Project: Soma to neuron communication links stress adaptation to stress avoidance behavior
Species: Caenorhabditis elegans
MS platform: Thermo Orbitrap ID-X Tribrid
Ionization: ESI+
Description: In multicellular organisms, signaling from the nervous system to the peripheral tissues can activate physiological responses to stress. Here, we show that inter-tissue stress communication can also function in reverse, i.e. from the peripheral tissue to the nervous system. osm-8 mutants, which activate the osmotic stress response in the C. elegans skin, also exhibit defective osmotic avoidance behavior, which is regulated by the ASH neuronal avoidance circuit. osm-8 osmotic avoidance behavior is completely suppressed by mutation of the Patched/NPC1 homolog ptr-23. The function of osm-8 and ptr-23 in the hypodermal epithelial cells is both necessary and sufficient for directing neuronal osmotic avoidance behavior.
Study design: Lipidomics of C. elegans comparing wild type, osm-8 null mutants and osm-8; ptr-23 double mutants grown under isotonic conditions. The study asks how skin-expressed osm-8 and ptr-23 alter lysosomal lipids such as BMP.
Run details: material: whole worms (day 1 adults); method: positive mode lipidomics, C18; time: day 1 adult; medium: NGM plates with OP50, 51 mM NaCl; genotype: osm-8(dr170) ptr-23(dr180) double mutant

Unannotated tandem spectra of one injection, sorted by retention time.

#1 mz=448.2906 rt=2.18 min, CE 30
    66.041 = 47
    85.029 = 37
    88.112 = 100
    92.898 = 37
    99.044 = 53
    355.290 = 42
    366.059 = 37
    407.775 = 41

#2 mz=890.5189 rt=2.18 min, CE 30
    104.107 = 2
    121.085 = 1
    125.000 = 2
    184.073 = 100
    185.076 = 2
    830.346 = 1
    890.519 = 2

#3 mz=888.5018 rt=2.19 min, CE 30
    104.107 = 4
    109.112 = 2
    184.073 = 100
    185.076 = 3
    308.812 = 2
    335.002 = 2
    705.430 = 3

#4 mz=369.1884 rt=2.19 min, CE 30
    137.917 = 98
    183.189 = 100
    254.029 = 95
    308.760 = 100

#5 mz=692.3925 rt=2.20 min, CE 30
    86.097 = 2
    125.000 = 1
    184.073 = 100
    185.077 = 2
    692.401 = 2

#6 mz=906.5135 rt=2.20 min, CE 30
    104.107 = 2
    125.000 = 2
    127.830 = 1
    184.043 = 2
    184.073 = 100
    185.077 = 3
    881.685 = 1
    906.515 = 3

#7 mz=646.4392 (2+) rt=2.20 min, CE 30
    135.092 = 7
    140.144 = 14
    157.404 = 7
    166.160 = 8
    177.969 = 6
    184.073 = 100
    184.170 = 13
    202.109 = 9
    341.243 = 20
    375.768 = 14
    476.323 = 15
    476.818 = 15
    495.849 = 8
    517.860 = 8
    646.442 = 76
    868.567 = 10
    1107.725 = 10

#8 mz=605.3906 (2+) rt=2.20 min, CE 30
    184.073 = 90
    184.170 = 13
    187.646 = 9
    190.001 = 9
    216.124 = 25
    260.148 = 15
    306.695 = 10
    310.965 = 8
    356.742 = 16
    397.778 = 11
    448.461 = 10
    454.801 = 22
    498.328 = 19
    555.345 = 26
    555.841 = 14
    605.392 = 100

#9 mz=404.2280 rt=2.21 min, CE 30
    88.112 = 100
    113.060 = 70
    159.883 = 69
    167.828 = 65
    273.236 = 72
    283.848 = 65

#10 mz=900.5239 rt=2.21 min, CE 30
    125.000 = 3
    144.840 = 2
    184.053 = 5
    184.073 = 100
    185.077 = 3
    216.074 = 3
    452.769 = 2
    512.492 = 3

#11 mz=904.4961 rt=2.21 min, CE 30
    184.073 = 100
    185.077 = 2
    451.071 = 2
    721.419 = 3
    904.504 = 2

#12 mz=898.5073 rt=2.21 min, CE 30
    111.152 = 2
    124.999 = 4
    184.073 = 100
    572.940 = 3

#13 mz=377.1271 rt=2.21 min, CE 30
    253.075 = 50
    279.054 = 100
    297.063 = 51
    377.132 = 41

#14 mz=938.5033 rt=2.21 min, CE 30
    125.000 = 4
    184.073 = 100
    185.171 = 3
    293.098 = 3
    300.175 = 3
    684.580 = 3

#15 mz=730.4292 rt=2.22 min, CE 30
    108.977 = 4
    138.020 = 4
    184.073 = 100
    456.947 = 4
    603.051 = 4
    605.997 = 4

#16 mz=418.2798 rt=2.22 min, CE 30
    97.065 = 100
    123.080 = 75
    142.198 = 72
    142.353 = 65

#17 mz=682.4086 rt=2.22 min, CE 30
    86.096 = 3
    104.108 = 1
    184.073 = 100
    185.076 = 1

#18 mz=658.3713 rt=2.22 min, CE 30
    89.060 = 8
    133.086 = 6
    184.073 = 100
    398.332 = 3
    658.377 = 7

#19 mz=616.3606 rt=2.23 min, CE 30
    179.181 = 2
    184.052 = 5
    184.073 = 100
    579.911 = 3
    616.357 = 6

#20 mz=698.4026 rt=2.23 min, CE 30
    81.880 = 2
    86.097 = 3
    125.000 = 2
    148.107 = 2
    184.073 = 100
    577.661 = 2
    698.408 = 5

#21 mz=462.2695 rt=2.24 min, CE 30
    88.112 = 100
    99.044 = 68
    113.060 = 68
    207.968 = 60
    227.254 = 61

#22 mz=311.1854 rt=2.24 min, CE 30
    109.101 = 100
    111.080 = 60
    111.117 = 65
    117.898 = 55
    121.101 = 72
    123.116 = 80
    184.990 = 52
    267.170 = 54
    311.188 = 57

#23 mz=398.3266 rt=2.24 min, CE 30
    85.029 = 42
    113.096 = 100
    329.673 = 42
    398.329 = 80

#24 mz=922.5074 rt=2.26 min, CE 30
    124.999 = 3
    184.073 = 100
    185.077 = 3
    444.802 = 1

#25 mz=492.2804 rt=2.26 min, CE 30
    88.945 = 35
    99.044 = 50
    113.060 = 35
    121.133 = 31
    137.134 = 32
    229.232 = 36
    363.174 = 100

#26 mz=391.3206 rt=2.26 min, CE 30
    52.051 = 10
    53.013 = 11
    71.086 = 16
    97.065 = 13
    123.081 = 17
    149.023 = 100
    161.967 = 11
    167.036 = 16
    391.326 = 56

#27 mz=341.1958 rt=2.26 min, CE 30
    97.065 = 79
    209.080 = 100
    244.123 = 56

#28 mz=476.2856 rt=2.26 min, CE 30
    59.060 = 100
    99.044 = 73
    121.067 = 70
    167.144 = 87
    364.178 = 99
    434.493 = 74

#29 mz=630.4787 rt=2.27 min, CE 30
    89.060 = 11
    133.086 = 5
    169.939 = 4
    184.073 = 100

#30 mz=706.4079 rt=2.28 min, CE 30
    86.096 = 2
    104.107 = 2
    125.000 = 1
    184.073 = 100
    185.077 = 1
    706.402 = 3

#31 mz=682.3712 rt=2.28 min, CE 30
    86.096 = 3
    125.000 = 1
    184.073 = 100
    185.077 = 2

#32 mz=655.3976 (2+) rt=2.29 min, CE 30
    184.073 = 100
    184.093 = 6
    185.079 = 4
    202.108 = 14
    216.123 = 37
    285.182 = 7
    298.203 = 5
    334.728 = 5
    335.229 = 6
    360.170 = 5
    385.268 = 6
    406.754 = 5
    447.788 = 6
    463.764 = 6
    473.287 = 7
    476.320 = 4
    485.287 = 4
    505.309 = 5
    548.336 = 17
    548.841 = 9
    597.282 = 4
    599.257 = 5
    629.320 = 4
    655.401 = 46
    1012.598 = 9
    1013.595 = 4
    1126.640 = 10
    1127.639 = 7

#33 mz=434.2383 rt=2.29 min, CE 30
    88.112 = 100
    212.914 = 64
    216.092 = 71
    242.092 = 72

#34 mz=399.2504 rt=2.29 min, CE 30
    59.060 = 96
    59.981 = 89
    76.964 = 88
    77.066 = 95
    101.059 = 85
    307.028 = 100

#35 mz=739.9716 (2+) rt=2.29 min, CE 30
    167.557 = 5
    184.073 = 100
    184.170 = 13
    395.544 = 8
    397.314 = 6
    589.378 = 8
    739.974 = 65
    742.489 = 6
    845.917 = 6
    853.835 = 6
    1012.609 = 8
    1295.783 = 15

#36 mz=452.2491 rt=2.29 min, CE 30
    88.112 = 38
    97.065 = 45
    99.043 = 44
    108.026 = 37
    133.086 = 43
    311.257 = 100
    316.960 = 33
    442.437 = 35

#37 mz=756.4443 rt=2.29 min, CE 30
    112.060 = 3
    184.073 = 100
    242.869 = 3
    381.062 = 3

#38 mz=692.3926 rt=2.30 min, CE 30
    86.096 = 2
    104.107 = 2
    125.000 = 1
    184.073 = 100
    185.077 = 2
    692.387 = 3

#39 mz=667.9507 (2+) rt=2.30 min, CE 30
    166.159 = 3
    184.073 = 100
    184.169 = 5
    188.055 = 2
    202.108 = 9
    284.186 = 5
    302.197 = 5
    375.767 = 5
    376.270 = 4
    385.270 = 10
    386.267 = 2
    476.316 = 9
    476.818 = 6
    485.286 = 6
    517.355 = 11
    517.856 = 5
    567.364 = 3
    585.379 = 3
    667.950 = 55
    731.232 = 2
    768.473 = 3
    868.562 = 7
    869.560 = 4
    1151.731 = 18
    1152.736 = 13
    1153.715 = 2
    1276.708 = 2

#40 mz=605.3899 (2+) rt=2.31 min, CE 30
    184.074 = 63
    184.170 = 10
    216.123 = 35
    260.151 = 10
    292.798 = 7
    356.740 = 15
    397.777 = 14
    413.758 = 14
    454.797 = 11
    498.333 = 11
    605.393 = 100
    912.607 = 13

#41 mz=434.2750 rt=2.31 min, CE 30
    88.112 = 100
    90.023 = 66
    97.065 = 75
    99.044 = 71
    315.054 = 65

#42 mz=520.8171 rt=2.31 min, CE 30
    86.096 = 3
    104.107 = 1
    184.073 = 100
    185.077 = 4
    216.122 = 2

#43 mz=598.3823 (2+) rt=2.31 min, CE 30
    124.801 = 6
    179.461 = 7
    184.170 = 19
    185.809 = 6
    202.108 = 11
    246.133 = 63
    285.184 = 9
    325.724 = 19
    334.728 = 12
    335.227 = 6
    375.768 = 24
    376.267 = 7
    406.751 = 8
    447.788 = 19
    448.288 = 15
    476.316 = 34
    476.820 = 24
    485.285 = 11
    548.339 = 12
    548.844 = 14
    598.382 = 100
    868.563 = 22
    869.557 = 11
    894.243 = 6

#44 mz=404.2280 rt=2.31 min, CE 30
    88.112 = 90
    97.064 = 100
    113.060 = 90
    123.081 = 73
    237.811 = 73

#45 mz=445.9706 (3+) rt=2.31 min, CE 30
    202.109 = 90
    274.559 = 25
    334.727 = 100
    335.230 = 58
    339.787 = 27
    445.972 = 98
    576.372 = 74
    585.374 = 88
    941.047 = 29

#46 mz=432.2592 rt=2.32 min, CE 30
    74.096 = 29
    88.112 = 95
    119.085 = 100
    135.081 = 50

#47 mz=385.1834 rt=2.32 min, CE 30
    59.060 = 100
    70.011 = 60
    88.112 = 80
    97.065 = 63
    102.092 = 64

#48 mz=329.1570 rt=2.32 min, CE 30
    50.314 = 84
    128.743 = 74
    143.711 = 78
    147.353 = 90
    172.727 = 93
    193.866 = 72
    255.118 = 93
    329.155 = 100

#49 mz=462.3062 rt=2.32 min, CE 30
    59.078 = 46
    88.112 = 100
    164.008 = 44
    185.815 = 43
    299.259 = 42
    395.204 = 42

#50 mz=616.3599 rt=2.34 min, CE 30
    65.935 = 5
    81.997 = 6
    184.073 = 100
    539.871 = 5
    616.362 = 6

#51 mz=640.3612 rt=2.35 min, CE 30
    86.096 = 3
    95.085 = 2
    123.080 = 2
    125.001 = 1
    184.073 = 100
    371.802 = 1
    457.295 = 3
